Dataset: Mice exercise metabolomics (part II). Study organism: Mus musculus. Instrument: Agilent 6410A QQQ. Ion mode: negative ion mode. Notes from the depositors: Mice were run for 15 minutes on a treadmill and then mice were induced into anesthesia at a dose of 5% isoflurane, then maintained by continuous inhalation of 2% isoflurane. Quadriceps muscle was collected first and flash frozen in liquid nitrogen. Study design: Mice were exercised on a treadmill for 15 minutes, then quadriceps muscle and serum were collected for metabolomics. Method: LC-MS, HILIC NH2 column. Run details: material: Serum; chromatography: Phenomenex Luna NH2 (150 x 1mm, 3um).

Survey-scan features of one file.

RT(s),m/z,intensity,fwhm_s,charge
235,821.520,2.5e3,12,1
235,219.044,1.2e3,50,-
235,893.496,1.1e3,9,1
235,361.235,9.1e2,11,-
235,967.511,8.4e2,7,-
236,459.295,2.6e3,12,1
236,375.221,1.5e3,13,-
236,280.983,1.3e3,19,-
236,143.036,1.1e3,21,-
237,808.506,2.0e3,15,-
237,271.227,1.9e3,8,-
237,241.075,1.1e3,17,-
237,901.558,9.7e2,11,1
238,201.023,3.4e3,10,-
238,823.532,1.6e3,13,1
238,337.233,1.2e3,8,-
238,805.486,9.0e2,15,-
238,969.518,8.7e2,13,1
239,249.037,1.3e3,8,-
239,481.316,1.1e3,18,-
239,901.550,1.0e3,12,1
240,180.990,1.3e3,27,-
240,353.218,1.0e3,9,-
241,807.503,3.8e3,14,-
241,265.216,1.3e3,13,-
241,430.977,8.4e2,19,-
242,275.202,2.0e3,15,1
242,218.035,1.5e3,30,-
243,130.993,1.5e3,32,-
245,251.201,3.4e3,9,1
245,146.002,9.5e2,22,-
246,369.119,3.7e3,21,1
247,124.008,9.9e2,27,-
247,235.180,8.5e2,7,-
248,379.089,9.5e2,7,-
248,557.287,9.2e2,23,1
249,249.031,1.2e3,15,-
250,187.008,2.6e3,14,-
251,343.228,2.5e3,19,-
251,239.199,1.4e3,14,-
252,555.273,3.0e3,19,1
252,249.185,1.0e3,17,-
253,269.238,2.0e3,5,-
253,295.230,1.1e3,28,-
255,90.044,9.6e2,12,-
256,395.291,2.6e3,18,1
256,762.507,1.4e3,83,-
256,510.290,1.4e3,23,-
258,195.139,1.7e3,20,1
259,319.228,2.9e3,19,-
260,559.250,1.9e3,10,-
260,899.315,1.2e3,70,1
261,145.999,1.1e3,12,-
261,114.031,1.0e3,35,-
261,235.179,9.1e2,9,-
262,225.186,2.7e3,21,-
262,399.115,1.2e3,29,-
262,378.090,1.0e3,10,-
263,212.066,1.7e3,16,-
263,320.231,8.1e2,18,-
264,507.273,2.5e3,23,1
264,226.188,8.2e2,4,-
264,792.548,7.9e2,82,-
265,483.272,2.1e3,23,1
265,249.036,1.4e3,9,-
266,172.991,3.7e3,14,-
266,299.255,1.4e3,11,-
268,213.186,3.8e3,19,1
268,790.539,2.5e3,84,1
268,212.064,1.6e3,6,-
268,881.343,1.1e3,48,-
268,417.073,9.0e2,37,-
268,167.038,7.9e2,7,-
269,317.211,1.1e3,21,-
270,473.184,1.4e3,16,1
270,821.387,8.8e2,31,1
271,321.042,2.3e3,7,-
272,132.067,1.6e3,53,-
272,223.169,1.3e3,17,-
272,693.319,9.0e2,34,-
273,299.258,1.5e3,28,1
274,561.246,1.3e3,38,-
274,355.067,9.9e2,63,-
274,327.231,8.6e2,10,-
275,417.076,7.9e2,9,-
276,1150.058,1.6e3,37,-
277,180.988,7.9e2,14,-
279,559.248,3.1e3,43,1
279,691.319,1.9e3,42,-
280,879.344,1.2e3,54,1
280,357.062,9.4e2,47,-
281,1149.057,1.5e3,39,-
281,295.229,1.4e3,21,-
281,1084.023,1.1e3,38,2
282,1083.525,3.3e3,40,1
282,297.242,2.1e3,17,-
282,428.178,1.1e3,37,-
284,228.083,1.4e3,26,-
284,1150.559,1.1e3,32,1
285,342.134,2.1e3,89,-
285,1085.022,8.9e2,41,2
286,473.181,2.3e3,57,-
286,125.019,1.6e3,40,-
286,1179.034,8.0e2,21,-
287,188.989,2.2e3,13,-
287,249.033,1.3e3,7,-
287,271.229,8.1e2,14,-
288,90.046,1.1e3,45,-
288,253.220,8.7e2,7,-
289,692.315,2.4e3,44,-
289,213.016,2.1e3,11,-
289,284.270,9.3e2,6,-
290,1149.559,1.3e3,39,-
291,97.029,1.6e3,58,-
293,244.139,1.7e3,21,-
293,117.076,1.3e3,23,-
293,129.092,9.1e2,13,-
293,1151.061,8.1e2,30,-
297,209.072,8.1e2,5,-
298,185.155,1.6e3,27,-
298,292.170,1.4e3,24,-
298,157.035,7.9e2,13,-
299,221.068,9.0e2,41,-
301,271.085,8.2e2,15,-
303,327.143,1.7e3,25,-
303,271.227,1.1e3,32,-
303,280.982,8.7e2,13,-
304,117.074,1.1e3,17,-
304,305.067,8.3e2,30,-
305,212.066,1.8e3,56,-
305,170.010,8.6e2,14,-
307,242.082,2.2e3,11,-
307,458.213,1.6e3,31,-
307,331.150,1.5e3,10,-
308,221.154,2.5e3,17,-
308,241.217,1.2e3,33,-
309,236.106,2.4e3,21,-
309,334.152,1.1e3,20,-
309,388.153,9.7e2,15,-
310,180.062,8.8e2,20,-
311,329.151,3.9e3,20,1
311,153.022,9.6e2,10,-
311,404.103,8.7e2,9,-
311,274.056,8.2e2,5,-
312,92.929,2.0e3,40,-
312,203.995,1.5e3,88,-
313,239.078,3.8e3,42,-
313,220.121,3.1e3,31,-
313,115.069,1.6e3,12,-
313,153.019,1.3e3,8,-
313,399.117,1.1e3,19,-
313,235.182,9.7e2,45,-
315,147.046,2.3e3,28,-
315,554.212,1.4e3,28,-
315,334.149,1.1e3,7,-
315,147.082,9.4e2,20,-
315,367.105,9.0e2,12,-
315,225.083,8.0e2,14,-
315,177.043,7.9e2,19,-
316,1179.736,3.7e3,56,-
316,94.926,1.5e3,40,-
316,138.020,1.3e3,19,-
316,146.004,8.7e2,9,-
317,387.166,3.0e3,41,-
317,330.981,8.1e2,34,-
318,488.249,1.4e3,26,-
318,101.026,8.3e2,38,-
319,217.032,3.4e3,27,-
319,473.186,1.1e3,14,-
319,180.993,1.1e3,7,-
319,381.091,9.8e2,12,-
320,204.085,2.2e3,25,-
320,435.051,7.9e2,5,-
321,152.044,2.1e3,40,-
322,299.093,1.2e3,6,-
322,209.068,8.0e2,10,-
323,343.126,7.9e2,7,-
324,417.074,9.8e2,27,-
324,806.987,9.1e2,92,-
325,130.994,1.5e3,129,-
325,488.256,1.0e3,12,-
325,217.119,9.9e2,14,-
325,318.094,9.4e2,9,-
326,1180.741,2.6e3,54,-
326,134.896,2.5e3,58,-
326,538.192,1.4e3,33,-
326,221.068,1.1e3,18,-
326,144.067,8.0e2,109,-
326,744.950,7.8e2,31,-
327,840.548,8.9e2,15,-
327,330.082,8.8e2,21,-
327,329.095,8.7e2,9,-
327,187.116,8.0e2,11,-
329,294.072,2.4e3,44,-
329,180.989,1.3e3,7,-
329,1181.744,1.1e3,56,-
329,235.179,8.6e2,7,-
329,890.589,8.3e2,27,-
330,213.965,1.5e3,14,-
330,280.987,1.2e3,11,-
